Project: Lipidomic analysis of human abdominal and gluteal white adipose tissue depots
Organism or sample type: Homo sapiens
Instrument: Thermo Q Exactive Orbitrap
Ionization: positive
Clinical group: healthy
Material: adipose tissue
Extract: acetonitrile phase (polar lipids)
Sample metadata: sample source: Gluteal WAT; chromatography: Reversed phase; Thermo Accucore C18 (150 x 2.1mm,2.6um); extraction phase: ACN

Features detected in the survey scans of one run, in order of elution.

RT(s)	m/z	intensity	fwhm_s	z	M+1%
708	356.9097	7.4e4	24	-	-
711	844.6078	3.4e5	19	1	58
711	593.4432	1.1e5	380	-	-
711	459.3031	8.6e4	32	-	-
714	834.5603	3.5e5	19	1	45
716	575.4924	3.2e5	11	1	37
716	568.5790	1.6e5	11	-	-
716	798.6603	1.5e5	13	-	-
716	640.3928	9.4e4	24	-	-
716	469.3932	9.2e4	35	-	-
716	410.8569	8.6e4	13	-	-
716	256.9624	7.3e4	19	-	-
716	504.8596	7.3e4	11	-	-
716	270.2148	7.1e4	21	-	-
719	733.6227	5.1e5	19	1	43
719	824.6161	3.5e5	19	1	57
719	702.8653	1.0e5	27	-	-
719	290.8668	9.1e4	29	-	-
719	408.2310	8.7e4	398	-	-
719	505.8652	8.6e4	24	-	-
719	375.3222	7.1e4	16	-	-
719	651.8672	6.7e4	16	-	-
721	958.6894	2.0e5	11	-	-
721	400.1818	8.9e4	16	-	-
721	455.3140	8.5e4	24	-	-
721	354.8949	7.0e4	13	-	-
724	794.5705	4.7e5	11	1	53
724	505.3913	7.7e4	32	-	-
724	257.1368	6.6e4	16	-	-
727	792.5518	4.8e5	13	1	47
727	772.5217	3.7e5	13	-	-
727	437.3468	3.3e5	364	-	-
727	675.5184	2.0e5	24	-	-
727	840.5725	1.3e5	11	-	-
727	390.3224	9.1e4	884	-	-
730	818.5953	6.2e5	21	1	52
730	631.4709	2.9e5	19	-	-
730	665.5125	2.1e5	16	-	-
730	416.3744	1.7e5	270	-	-
730	670.5639	1.7e5	46	-	-
730	660.5575	1.4e5	13	-	-
730	270.2795	1.1e5	33	-	-
730	358.3687	1.0e5	478	-	-
730	285.2429	8.6e4	73	-	-
730	666.6399	8.3e4	16	-	-
730	363.2284	8.0e4	46	-	-
730	299.2221	7.4e4	19	-	-
732	717.3877	6.5e5	11	1	45
732	584.5260	5.5e5	13	1	40
732	521.3825	4.3e5	121	-	-
732	744.1713	3.3e5	16	1	75
732	797.6552	3.0e5	35	-	-
732	814.4953	2.8e5	13	-	-
732	365.2779	2.5e5	166	-	-
732	932.4981	2.3e5	11	-	-
732	696.6517	1.5e5	13	-	-
732	266.1731	1.5e5	118	-	-
732	352.2467	1.4e5	382	-	-
732	960.7067	1.2e5	11	-	-
732	696.5796	1.2e5	27	-	-
732	537.3574	1.1e5	92	-	-
732	294.2409	1.1e5	129	-	-
732	836.5768	1.1e5	13	-	-
732	682.4879	1.0e5	16	-	-
732	527.4048	9.1e4	16	-	-
732	330.2644	8.2e4	1231	-	-
732	565.3889	8.2e4	32	-	-
732	411.1728	7.8e4	24	-	-
732	261.0930	7.8e4	117	-	-
735	771.6375	4.6e5	22	-	-
735	864.5108	4.3e5	11	1	58
735	800.5605	2.4e5	16	-	-
735	822.5989	2.2e5	16	-	-
735	881.5015	1.3e5	11	-	-
735	682.3655	1.2e5	116	-	-
735	464.3750	1.1e5	262	-	-
735	684.5786	1.0e5	49	-	-
735	526.3624	9.0e4	46	-	-
735	404.3014	7.6e4	35	-	-
738	615.4575	1.3e5	243	-	-
740	676.5274	2.6e5	16	-	-
740	657.4881	2.1e5	11	-	-
740	700.5750	1.1e5	38	-	-
740	521.6582	8.3e4	38	3	101
743	732.5916	4.4e5	24	1	45
743	268.1994	6.8e4	16	-	-
746	874.7873	1.8e5	41	1	70
746	483.9822	6.8e4	19	-	-
748	616.5008	5.2e5	14	-	-
748	816.6406	3.0e5	49	-	-
748	626.5374	2.6e5	25	1	44
748	324.2175	1.2e5	663	-	-
748	574.5415	1.2e5	11	-	-
748	372.1367	9.4e4	534	-	-
748	370.2958	6.4e4	14	-	-
751	600.5211	5.4e5	35	1	41
751	605.4769	4.6e5	27	1	43
751	631.4926	2.3e5	19	1	42
751	840.5116	2.2e5	11	-	-
751	430.2443	1.8e5	711	-	-
751	621.4513	1.2e5	19	-	-
751	900.8047	1.0e5	22	-	-
751	784.6235	9.9e4	41	-	-
751	312.2535	8.4e4	741	-	-
751	426.8425	7.2e4	30	-	-
754	939.7646	4.3e5	14	1	70
754	934.8098	2.0e5	11	-	-
754	760.6166	1.9e5	14	1	48
754	414.1839	9.4e4	398	-	-
757	901.6383	1.4e5	22	-	-
757	738.5431	1.3e5	14	-	-
757	826.6315	1.0e5	14	-	-
757	400.1823	8.3e4	179	-	-
757	373.2958	6.5e4	22	-	-
759	968.7120	6.6e5	16	1	65
759	913.7478	2.8e5	11	-	-
759	734.6058	1.1e5	46	-	-
759	479.2626	6.4e4	16	-	-
762	772.5870	3.1e5	16	1	55
762	826.5739	2.4e5	19	1	49
762	895.5777	2.2e5	19	-	-
762	946.5752	2.2e5	22	1	65
762	551.5522	1.6e5	11	-	-
762	571.4614	7.9e4	60	-	-
762	298.2462	7.6e4	81	-	-
762	724.6092	7.3e4	17	-	-
762	317.1155	7.2e4	30	-	-
762	516.3923	7.1e4	30	-	-
762	412.8540	6.3e4	25	-	-
765	778.5760	3.7e5	14	1	52
765	788.6773	2.9e5	16	-	-
765	868.5575	1.6e5	19	1	53
765	1014.5622	1.3e5	16	-	-
765	454.2935	1.2e5	1255	-	-
765	849.7768	7.7e4	22	-	-
768	689.5345	1.5e5	60	-	-
770	776.5579	4.3e5	11	1	49
770	798.5398	2.0e5	14	-	-
770	773.5493	6.7e4	57	-	-
770	359.2056	6.4e4	87	-	-
773	922.2919	4.0e5	11	-	-
773	923.2933	3.8e5	11	1	89
773	807.5677	1.6e5	11	-	-
773	764.6420	1.6e5	43	1	62
776	849.6079	2.1e5	16	1	55
776	738.6245	1.6e5	22	1	46
776	945.7108	1.5e5	22	-	-
776	609.5940	1.5e5	11	-	-
776	631.5764	1.1e5	11	-	-
776	432.2816	8.3e4	998	-	-
776	341.2330	7.5e4	87	-	-
778	858.5220	2.8e5	11	1	43
778	712.6102	1.4e5	51	-	-
778	785.7301	1.1e5	11	-	-
778	943.6115	1.0e5	13	-	-
778	816.5705	8.8e4	446	-	-
778	553.3916	8.7e4	62	-	-
781	918.6961	5.5e5	11	1	59
781	875.6237	2.7e5	19	1	60
781	790.6550	1.6e5	13	1	64
781	279.1806	7.2e4	71	-	-
781	300.2176	6.9e4	81	-	-
781	337.2356	6.6e4	38	-	-
781	373.2957	6.2e4	35	-	-
784	728.5179	2.4e5	462	-	-
784	714.5893	2.0e5	13	-	-
784	720.5544	1.1e5	13	-	-
784	375.3226	6.9e4	98	-	-
786	475.4157	4.3e5	13	1	27
786	419.3527	1.7e5	11	-	-
786	619.4920	1.4e5	21	-	-
786	614.5363	1.3e5	46	-	-
789	429.2408	6.4e5	927	-	-
789	776.6176	3.2e5	24	1	52
789	531.4778	1.3e5	11	-	-
789	572.4348	1.1e5	11	-	-
789	317.8862	8.1e4	71	-	-
789	527.4052	7.8e4	38	-	-
789	314.2778	6.4e4	65	-	-
792	802.5738	2.2e5	11	-	-
792	1134.7905	1.5e5	11	-	-
792	358.8547	9.1e4	433	-	-
792	270.2149	8.2e4	445	-	-
792	306.8524	7.8e4	52	-	-
792	389.2551	7.1e4	124	-	-
792	299.2223	6.6e4	33	-	-
792	514.8771	5.9e4	27	-	-
794	831.6966	2.5e5	19	1	55
794	424.8981	8.8e4	369	-	-
797	825.6882	2.5e5	27	1	55
797	962.7236	1.1e5	11	-	-
797	945.7153	1.1e5	11	-	-
797	356.9103	7.8e4	302	-	-
800	840.6496	9.9e4	16	-	-
803	986.7236	4.9e5	14	1	70
803	868.6060	1.2e5	14	-	-
803	504.8612	9.7e4	422	-	-
803	850.6713	8.2e4	27	-	-
803	724.6109	6.0e4	25	-	-
805	846.6240	3.9e5	19	1	52
805	756.5923	2.1e5	19	-	-
805	290.8672	1.0e5	411	-	-
808	802.6336	3.7e5	25	1	59
808	818.1907	1.5e5	16	1	82
808	436.8719	1.4e5	451	-	-
808	572.8489	7.1e4	261	-	-
808	385.8739	7.0e4	30	-	-
808	459.3033	6.4e4	30	-	-
811	603.5231	3.8e5	14	1	44
811	300.8960	2.3e5	537	-	-
811	596.6110	2.0e5	11	-	-
811	698.5945	1.6e5	46	1	51
811	772.5448	1.5e5	491	-	-
811	756.6364	1.3e5	30	-	-
811	640.3948	6.6e4	14	-	-
811	372.0669	6.1e4	16	-	-
814	363.3114	5.7e4	25	-	-
816	1108.7752	5.6e5	14	1	62
816	1130.7574	2.3e5	11	1	60
816	662.5735	2.1e5	11	-	-
816	667.5293	1.8e5	11	-	-
816	762.6558	1.2e5	16	-	-
816	362.2910	6.1e4	202	-	-
819	780.5920	5.3e5	14	1	49
819	962.7231	2.9e5	14	1	55
819	339.2899	1.6e5	65	-	-
819	826.6653	7.5e4	14	-	-
819	550.4186	6.5e4	19	-	-
819	363.2289	5.6e4	33	-	-
819	431.9184	5.6e4	38	-	-
822	795.6391	4.2e5	19	1	42
822	774.5414	3.9e5	16	1	43
822	385.2106	1.4e5	470	-	-
822	805.6812	1.4e5	16	1	65
822	439.3159	1.0e5	336	-	-
822	889.6403	7.6e4	11	-	-
822	628.4997	6.7e4	52	-	-
825	821.6528	5.6e5	22	1	47
825	654.5689	2.0e5	60	1	44
825	824.6556	1.3e5	33	-	-
825	823.7602	7.1e4	57	-	-
827	591.4977	3.2e5	13	1	41
827	358.2016	2.2e5	673	-	-
827	659.5234	1.3e5	46	-	-
827	376.2703	6.6e4	19	-	-
830	628.5528	4.9e5	32	1	42
830	633.5087	3.6e5	22	1	44
830	775.6403	1.8e5	16	-	-
830	704.5552	1.1e5	24	-	-
830	657.5877	8.1e4	35	-	-
830	483.3431	6.6e4	24	-	-
830	494.8311	6.4e4	30	-	-
833	996.3121	2.6e5	11	1	92
833	774.6337	1.8e5	22	-	-
833	340.9321	5.7e4	35	-	-
835	748.6228	3.4e5	24	1	50
835	903.6563	2.5e5	21	1	56
835	757.5958	1.5e5	49	-	-
835	971.6453	1.1e5	13	-	-
841	946.7237	3.0e5	13	1	62
841	615.9590	6.4e4	30	-	-
841	411.1200	6.3e4	57	-	-
841	682.3650	6.1e4	16	-	-
844	970.7286	4.5e5	13	1	66
844	646.6151	3.2e5	11	-	-
844	668.5975	2.5e5	11	-	-
844	726.6255	1.0e5	100	-	-
844	521.6587	8.3e4	175	-	-
844	516.3923	7.9e4	832	-	-
844	526.8651	6.6e4	32	-	-
846	527.4053	6.8e4	32	-	-
849	816.6490	3.8e5	27	1	52
849	797.6277	3.4e5	27	-	-
849	792.6731	2.4e5	22	1	59
849	298.2463	5.7e4	22	-	-
852	426.8428	7.6e4	76	-	-
852	385.8739	6.5e4	14	-	-
854	766.6570	3.0e5	24	1	53
854	526.3626	8.7e4	301	-	-
854	372.0668	5.9e4	207	-	-
857	771.6122	5.5e5	24	-	-
857	1122.7901	1.6e5	11	-	-
857	614.8202	6.8e4	71	-	-
860	774.6051	1.8e5	22	1	63
860	849.6827	1.3e5	27	-	-
860	272.9451	1.2e5	577	-	-
860	791.6355	1.1e5	19	-	-
862	877.6397	6.3e5	19	1	49
862	946.7265	1.9e5	11	-	-
862	740.6412	1.8e5	22	1	50
862	680.5834	1.8e5	16	-	-
862	685.5386	1.5e5	11	-	-
862	787.7312	1.4e5	16	-	-
862	825.6254	1.1e5	11	-	-
862	681.4213	1.1e5	16	-	-
862	813.7652	7.6e4	11	-	-
862	787.7681	7.6e4	11	-	-
862	457.2745	6.4e4	110	-	-
862	537.3578	6.4e4	11	-	-
862	446.3488	5.9e4	49	-	-
862	670.5643	5.9e4	41	-	-
862	683.6027	5.5e4	30	-	-
865	945.6268	2.4e5	19	1	49
865	894.6306	1.8e5	19	1	48
865	867.6099	1.5e5	19	-	-
865	1013.6143	1.4e5	19	1	58
865	1081.6032	7.8e4	13	-	-
865	838.6792	7.2e4	13	-	-
865	261.0930	7.0e4	78	-	-
865	773.5483	6.7e4	175	-	-
865	401.2186	6.4e4	81	-	-
865	550.4180	6.4e4	30	-	-
865	432.3333	6.3e4	40	-	-
865	300.2176	5.9e4	49	-	-
865	374.0639	5.8e4	27	-	-
865	409.2724	5.8e4	27	-	-
868	620.5996	3.0e5	11	-	-
868	642.5829	2.3e5	11	-	-
868	839.6794	8.2e4	16	-	-
868	593.9453	6.8e4	46	-	-
868	906.7783	6.6e4	19	-	-
871	814.6089	8.8e4	11	-	-
871	817.7059	5.9e4	11	-	-
873	299.2225	6.9e4	72	-	-
876	787.5427	2.8e5	11	-	-
876	765.5580	2.3e5	11	-	-
876	527.4058	6.1e4	24	-	-
879	784.6684	3.8e5	13	-	-
879	806.6501	2.4e5	13	-	-
879	521.9935	7.9e4	40	-	-
879	285.2987	5.6e4	22	-	-
881	483.3428	7.1e4	32	-	-
881	874.6568	7.0e4	11	-	-
881	878.7041	6.4e4	13	-	-
881	317.8863	6.0e4	51	-	-
884	964.7397	1.4e5	11	-	-
884	553.4611	5.5e4	72	-	-
884	563.8233	4.8e4	22	-	-
887	593.9456	5.9e4	56	-	-
887	363.2534	4.9e4	22	-	-
889	782.5714	8.2e4	51	-	-
889	252.0509	5.7e4	16	-	-
892	1136.8064	2.8e5	13	1	69
892	368.8835	1.7e5	486	-	-
892	373.2960	6.5e4	24	-	-
895	365.1062	3.0e5	887	-	-
898	359.2056	6.3e4	172	-	-
898	328.2573	5.6e4	16	-	-
900	758.6077	1.5e5	21	1	53
900	385.8739	7.0e4	97	-	-
900	307.1906	6.3e4	46	-	-
900	298.2464	6.2e4	43	-	-
903	833.7124	8.2e4	13	-	-
903	791.6919	7.4e4	13	-	-
906	638.6576	4.9e5	16	1	37
906	631.5554	1.1e5	11	-	-
906	834.7178	7.1e4	13	-	-
906	363.2942	6.9e4	126	-	-
906	360.1512	5.8e4	118	-	-
908	891.6559	1.6e5	24	1	44
908	374.0641	5.5e4	32	-	-
911	959.6434	6.5e4	11	-	-
911	494.8312	6.2e4	142	-	-
911	300.2176	5.9e4	222	-	-
911	495.8353	5.6e4	46	-	-
911	371.1021	5.4e4	16	-	-
911	746.5660	4.8e4	16	-	-
913	483.6480	1.2e5	313	-	-
913	251.1647	4.9e4	16	-	-
913	271.1900	4.7e4	29	-	-
916	619.5291	1.9e5	13	-	-
916	798.6837	1.3e5	11	-	-
916	614.5738	7.3e4	19	-	-
916	852.6870	5.9e4	16	-	-
916	372.1671	5.9e4	51	-	-
916	670.5644	5.8e4	43	-	-
919	541.4522	4.8e4	13	-	-
921	648.6308	1.3e5	24	-	-
921	841.7224	5.9e4	11	-	-
921	281.2119	5.2e4	24	-	-
924	453.3991	5.6e4	107	-	-
924	483.3428	5.5e4	86	-	-
927	708.6152	1.8e5	19	1	41
927	713.5711	1.2e5	16	-	-
927	777.8144	6.7e4	38	-	-
927	344.8665	5.7e4	38	-	-
932	682.6000	3.2e5	35	1	48
932	687.5551	2.2e5	13	-	-
932	537.5729	1.8e5	13	-	-
932	710.6303	6.6e4	24	-	-
932	446.3489	5.4e4	32	-	-
932	375.3227	4.9e4	40	-	-
935	426.8428	7.8e4	236	-	-
935	615.9589	5.2e4	35	-	-
935	475.3112	4.7e4	13	-	-
937	914.7844	1.1e5	38	-	-
937	879.7474	6.6e4	30	-	-
937	283.2271	6.2e4	91	-	-
937	504.3214	4.5e4	21	-	-
940	919.7388	1.2e5	38	1	61
